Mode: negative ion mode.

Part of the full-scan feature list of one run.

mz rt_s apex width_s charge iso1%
162.833 610 1.4e1 5 - -
173.865 610 1.2e1 4 - -
187.975 610 8.0e0 5 - -
262.854 610 4.1e0 4 - -
206.967 611 1.7e1 3 - -
134.985 611 1.2e1 6 - -
200.849 611 5.1e0 4 - -
216.854 611 9.7e0 3 - -
339.207 611 9.1e0 4 - -
174.876 611 7.1e0 4 - -
178.841 612 6.1e0 5 - -
100.930 612 2.6e1 16 - -
162.839 613 2.4e1 19 - -
187.975 613 1.1e1 4 - -
161.847 613 6.1e0 2 - -
227.790 613 5.1e0 3 - -
118.008 613 4.1e0 6 - -
199.801 613 1.7e1 4 - -
206.972 613 1.4e1 5 - -
118.996 613 1.0e1 6 - -
217.850 613 6.1e0 5 - -
136.883 613 5.3e0 4 - -
141.869 614 1.3e1 3 - -
136.889 614 7.1e0 4 - -
195.809 615 2.3e1 10 - -
127.937 615 5.1e0 6 - -
128.932 615 5.1e0 3 - -
171.888 615 3.0e0 4 - -
160.843 616 2.4e1 10 - -
287.761 616 5.1e0 5 - -
173.870 616 1.1e1 3 - -
147.886 616 6.1e0 5 - -
162.936 616 3.0e0 5 - -
127.868 617 2.6e1 21 - -
118.938 617 8.0e0 4 - -
134.984 617 1.3e1 8 - -
144.919 618 1.0e1 3 - -
135.893 618 9.1e0 3 - -
141.867 619 1.8e1 4 - -
122.893 619 6.1e0 5 - -
112.982 619 6.1e0 6 - -
160.839 619 2.4e1 3 - -
199.804 619 2.2e1 2 - -
114.935 619 1.1e1 5 - -
173.867 619 1.1e1 4 - -
172.825 620 1.3e1 6 - -
183.014 620 1.5e1 10 - -
352.844 620 7.1e0 4 - -
157.864 621 5.1e0 3 - -
113.922 621 3.0e0 2 - -
124.895 621 2.0e0 4 - -
160.841 622 2.4e1 10 - -
206.967 622 1.8e1 5 - -
134.892 622 2.0e1 5 - -
117.927 623 2.5e1 10 - -
125.926 623 1.6e1 15 - -
159.867 624 7.1e0 3 - -
178.856 624 5.1e0 5 - -
152.905 625 3.0e0 4 - -
249.147 625 1.6e1 8 - -
172.830 626 1.9e1 4 - -
122.895 626 6.1e0 4 - -
146.937 626 1.5e1 13 - -
188.842 626 4.1e0 5 - -
187.978 627 6.6e0 5 - -
102.948 627 2.5e1 15 - -
163.868 627 7.6e0 6 - -
118.925 627 7.1e0 5 - -
112.985 627 5.3e0 6 - -
205.836 628 1.0e1 5 - -
137.007 628 3.9e1 38 - -
125.928 629 1.1e1 3 - -
195.806 629 2.9e1 3 - -
112.980 629 1.0e1 3 - -
114.939 629 7.6e0 3 - -
203.846 629 3.0e0 4 - -
197.806 630 3.2e1 8 - -
177.855 630 8.1e0 4 - -
118.925 630 7.1e0 5 - -
405.266 631 2.3e1 27 - -
162.979 631 1.4e1 4 - -
153.875 631 9.1e0 2 - -
160.844 631 2.0e1 3 - -
125.870 632 3.8e1 24 - -
127.868 632 1.9e1 4 - -
103.915 632 1.2e1 5 - -
339.182 632 9.1e0 5 - -
143.985 632 4.1e0 3 - -
172.829 633 1.7e1 6 - -
206.971 633 1.6e1 5 - -
125.926 633 1.2e1 8 - -
145.931 633 9.7e0 7 - -
157.859 633 6.1e0 4 - -
118.897 634 6.1e0 4 - -
180.867 634 9.1e0 2 - -
136.895 634 8.1e0 7 - -
206.825 635 8.1e0 3 - -
155.859 635 6.9e0 5 - -
195.806 635 1.9e1 7 - -
168.836 635 1.0e1 6 - -
143.865 636 1.0e1 6 - -
174.838 636 8.6e0 4 - -
125.873 638 3.2e1 7 - -
197.803 638 2.4e1 5 - -
265.145 638 2.0e1 11 - -
161.863 638 1.1e1 3 - -
134.980 639 1.1e1 3 - -
157.863 639 9.1e0 4 - -
122.894 639 8.7e0 4 - -
205.836 640 1.3e1 10 - -
162.982 640 1.3e1 10 - -
135.901 640 6.1e0 3 - -
134.894 640 2.4e1 25 - -
178.858 640 7.0e0 3 - -
339.189 641 1.5e1 4 - -
125.928 641 1.5e1 6 - -
134.889 641 1.7e1 9 - -
168.832 641 1.1e1 7 - -
218.865 641 6.1e0 4 - -
177.846 642 1.0e1 4 - -
144.927 642 8.1e0 4 - -
418.969 642 7.4e0 3 - -
160.843 643 2.6e1 17 - -
170.828 643 1.7e1 8 - -
103.919 643 1.4e1 7 - -
207.837 643 9.1e0 4 - -
112.984 643 8.1e0 6 - -
101.942 643 6.1e0 8 - -
337.196 644 6.1e0 5 - -
207.831 644 1.2e1 5 - -
179.841 645 7.1e0 7 - -
137.009 645 3.6e1 7 - -
170.833 645 1.9e1 6 - -
141.867 645 1.6e1 3 - -
159.870 646 1.1e1 5 - -
114.951 646 5.4e0 4 - -
405.259 646 1.8e1 3 - -
136.885 646 1.3e1 5 - -
172.826 646 1.3e1 9 - -
135.899 646 9.1e0 3 - -
741.451 646 6.1e0 3 - -
113.927 647 5.1e0 6 - -
143.987 648 6.1e0 4 - -
112.989 648 7.1e0 4 - -
141.869 649 1.2e1 4 - -
199.848 649 1.7e1 5 - -
162.985 649 1.1e1 5 - -
217.863 649 6.1e0 2 - -
173.872 650 1.3e1 5 - -
136.888 650 1.6e1 2 - -
183.016 650 1.3e1 4 - -
265.142 651 1.9e1 6 - -
206.968 651 1.5e1 8 - -
207.825 651 1.1e1 5 - -
179.846 651 9.9e0 2 - -
168.836 651 1.3e1 11 - -
118.988 652 7.1e0 5 - -
162.839 653 2.4e1 5 - -
195.809 653 2.3e1 8 - -
145.921 653 7.1e0 8 - -
162.837 654 2.8e1 32 - -
100.931 654 2.8e1 6 - -
160.836 654 2.0e1 4 - -
143.867 654 9.1e0 8 - -
161.854 654 8.1e0 5 - -
112.986 654 7.1e0 8 - -
178.972 655 1.1e1 2 - -
485.280 655 1.0e1 4 - -
339.190 655 1.0e1 10 - -
122.893 655 7.1e0 4 - -
197.803 656 2.3e1 3 - -
123.901 656 7.1e0 3 - -
146.935 656 1.3e1 7 - -
418.966 656 9.1e0 5 - -
272.780 656 7.6e0 4 - -
134.894 657 2.3e1 8 - -
174.876 657 8.2e0 3 - -
142.928 657 6.6e0 3 - -
186.885 657 3.0e0 4 - -
144.925 658 1.4e1 4 - -
172.827 658 1.7e1 11 - -
174.826 659 1.4e1 5 - -
161.858 659 1.2e1 4 - -
122.889 659 4.3e0 4 - -
143.864 659 1.0e1 4 - -
151.886 660 6.1e0 5 - -
201.800 660 5.1e0 5 - -
102.946 661 1.9e1 5 - -
134.986 661 8.5e0 8 - -
173.862 662 1.2e1 4 - -
144.921 662 1.1e1 5 - -
118.990 663 7.1e0 5 - -
134.889 664 2.3e1 8 - -
145.933 664 1.0e1 5 - -
125.872 665 3.6e1 20 - -
164.836 665 1.0e1 11 - -
206.969 666 1.6e1 5 - -
114.936 666 1.2e1 8 - -
103.916 666 9.1e0 7 - -
150.906 666 4.1e0 7 - -
127.869 666 3.1e1 12 - -
265.148 666 2.1e1 7 - -
170.830 666 1.9e1 8 - -
141.870 666 1.4e1 8 - -
122.898 666 5.1e0 6 - -
160.844 667 3.2e1 5 - -
144.920 667 1.2e1 3 - -
168.835 668 1.8e1 3 - -
103.929 668 8.0e0 4 - -
339.197 668 1.1e1 5 - -
199.853 669 1.3e1 4 - -
145.927 669 1.1e1 4 - -
141.863 669 9.1e0 6 - -
143.981 670 5.1e0 5 - -
117.928 670 2.6e1 19 - -
178.977 670 1.0e1 14 - -
206.832 670 4.8e0 5 - -
297.145 671 1.3e1 4 - -
187.848 671 1.0e1 3 - -
112.988 671 5.7e0 4 - -
183.009 671 1.5e1 4 - -
162.981 671 1.1e1 6 - -
118.924 671 9.3e0 9 - -
103.920 672 1.2e1 7 - -
155.864 672 1.2e1 2 - -
136.895 673 8.9e0 6 - -
161.863 673 1.6e1 4 - -
114.929 673 1.0e1 3 - -
100.930 674 3.0e1 15 - -
183.017 674 9.6e0 6 - -
129.867 674 7.1e0 8 - -
189.859 674 6.1e0 5 - -
143.980 674 3.0e0 5 - -
173.873 675 8.6e0 3 - -
118.993 675 7.1e0 8 - -
113.921 675 8.1e0 4 - -
141.867 676 1.1e1 4 - -
102.947 676 2.1e1 8 - -
125.927 676 1.4e1 10 - -
134.893 677 2.7e1 11 - -
144.923 677 7.1e0 6 - -
311.170 677 5.1e0 4 - -
162.840 678 2.5e1 6 - -
117.923 678 2.1e1 5 - -
168.838 678 1.3e1 3 - -
170.833 679 2.3e1 9 - -
151.877 679 8.9e0 4 - -
114.932 679 1.5e1 9 - -
205.834 679 1.0e1 5 - -
160.841 680 2.7e1 17 - -
199.804 680 1.7e1 3 - -
178.975 680 1.2e1 4 - -
134.985 680 1.1e1 2 - -
195.808 680 3.2e1 13 - -
103.919 681 1.5e1 3 - -
135.905 681 9.8e0 3 - -
161.865 681 1.2e1 3 - -
174.833 682 1.0e1 5 - -
207.827 682 1.0e1 5 - -
179.839 682 7.8e0 4 - -
102.945 682 1.8e1 5 - -
206.974 682 1.2e1 3 - -
136.891 682 1.1e1 3 - -
216.849 682 7.1e0 5 - -
209.833 682 5.1e0 7 - -
137.008 683 3.4e1 20 - -
159.864 683 1.2e1 6 - -
127.869 684 2.6e1 22 - -
406.277 684 3.0e0 5 - -
162.840 685 3.0e1 8 - -
168.834 685 1.4e1 5 - -
183.007 685 1.0e1 3 - -
125.929 685 1.5e1 3 - -
135.895 686 7.9e0 4 - -
178.968 686 5.1e0 4 - -
199.804 687 1.8e1 12 - -
118.926 687 1.2e1 4 - -
485.274 687 1.1e1 7 - -
112.985 688 8.1e0 4 - -
311.157 688 6.1e0 6 - -
152.900 688 4.1e0 7 - -
174.826 688 1.0e1 5 - -
137.005 689 3.3e1 7 - -
197.805 689 3.2e1 9 - -
162.980 689 8.9e0 3 - -
117.927 689 2.6e1 8 - -
205.840 689 1.0e1 3 - -
180.868 689 6.1e0 5 - -
103.922 690 1.0e1 4 - -
134.984 690 9.2e0 3 - -
141.864 691 1.4e1 4 - -
101.934 691 1.1e1 4 - -
233.148 691 3.0e0 5 - -
162.836 691 2.8e1 9 - -
100.930 691 2.6e1 7 - -
172.827 692 2.2e1 9 - -
102.947 692 2.1e1 2 - -
136.887 692 1.3e1 3 - -
368.964 693 4.1e0 4 - -
145.926 693 1.2e1 6 - -
164.841 693 1.1e1 5 - -
162.985 693 9.8e0 4 - -
125.872 694 3.1e1 16 - -
161.861 694 1.7e1 6 - -
205.837 694 1.2e1 4 - -
233.148 694 3.0e0 5 - -
297.151 695 2.3e1 7 - -
125.875 696 2.4e1 4 - -
137.010 696 3.9e1 6 - -
216.851 697 1.2e1 7 - -
298.152 697 3.0e0 7 - -
183.015 697 1.4e1 5 - -
180.856 697 7.1e0 5 - -
170.830 698 1.9e1 3 - -
162.981 698 1.9e1 6 - -
137.004 698 2.9e1 3 - -
153.867 698 8.1e0 3 - -
101.935 699 8.1e0 5 - -
174.830 700 1.0e1 7 - -
134.893 700 2.5e1 10 - -
114.935 700 1.5e1 5 - -
144.916 701 2.3e1 3 - -
118.895 701 4.1e0 3 - -
117.923 701 2.7e1 10 - -
298.152 701 3.0e0 7 - -
405.263 702 2.7e1 15 - -
141.869 702 1.3e1 5 - -
134.983 702 1.1e1 3 - -
112.988 702 7.1e0 5 - -
153.871 702 6.1e0 5 - -
197.804 703 3.1e1 18 - -
143.984 703 8.1e0 6 - -
174.825 703 1.1e1 8 - -
187.974 703 1.1e1 5 - -
103.917 703 1.0e1 4 - -
118.990 704 1.1e1 5 - -
311.174 704 7.1e0 3 - -
172.827 704 2.1e1 4 - -
168.836 704 1.2e1 2 - -
159.870 704 1.1e1 8 - -
100.927 705 2.8e1 7 - -
134.891 705 2.3e1 12 - -
173.868 705 1.4e1 2 - -
136.888 705 1.1e1 5 - -
183.011 705 1.1e1 8 - -
102.946 706 2.2e1 18 - -
164.836 706 1.0e1 6 - -
162.841 707 2.4e1 6 - -
118.927 707 1.0e1 3 - -
187.978 707 8.1e0 4 - -
126.874 707 5.1e0 5 - -
200.853 708 8.1e0 4 - -
129.869 708 8.1e0 4 - -
486.281 708 6.1e0 5 - -
485.269 709 2.0e1 5 - -
144.920 709 1.0e1 4 - -
103.918 709 9.2e0 5 - -
741.472 709 9.1e0 4 - -
172.832 710 1.9e1 4 - -
206.967 710 1.4e1 7 - -
150.911 710 5.1e0 4 - -
180.867 710 5.3e0 5 - -
117.923 712 2.4e1 5 - -
266.144 712 9.1e0 5 - -
190.916 712 3.0e0 5 - -
135.893 712 3.0e0 4 - -
162.984 712 7.1e0 4 - -
127.867 713 2.0e1 23 - -
136.888 713 1.8e1 10 - -
206.976 714 1.4e1 8 - -
183.003 714 1.1e1 6 - -
128.928 714 4.1e0 3 - -
485.279 715 1.6e1 7 - -
815.466 715 8.1e0 3 - -
137.006 716 3.4e1 27 - -
199.803 716 2.0e1 12 - -
141.860 716 5.3e0 4 - -
125.872 717 3.3e1 8 - -
117.927 717 2.6e1 8 - -
178.870 717 1.0e1 4 - -
168.834 717 1.6e1 4 - -
311.162 717 1.2e1 4 - -
118.895 717 4.1e0 5 - -
188.881 717 3.1e0 4 - -
199.847 718 1.6e1 5 - -
134.891 718 2.5e1 9 - -
114.939 718 1.2e1 7 - -
141.866 718 1.2e1 11 - -
172.826 719 2.6e1 5 - -
125.927 719 1.6e1 18 - -
162.977 719 9.1e0 7 - -
114.933 719 1.4e1 6 - -
200.859 719 7.7e0 3 - -
178.974 720 9.1e0 3 - -
217.861 720 8.1e0 4 - -
206.971 721 1.5e1 3 - -
325.187 721 8.1e0 5 - -
103.922 721 8.1e0 7 - -
179.837 722 5.1e0 4 - -
195.812 722 2.5e1 4 - -
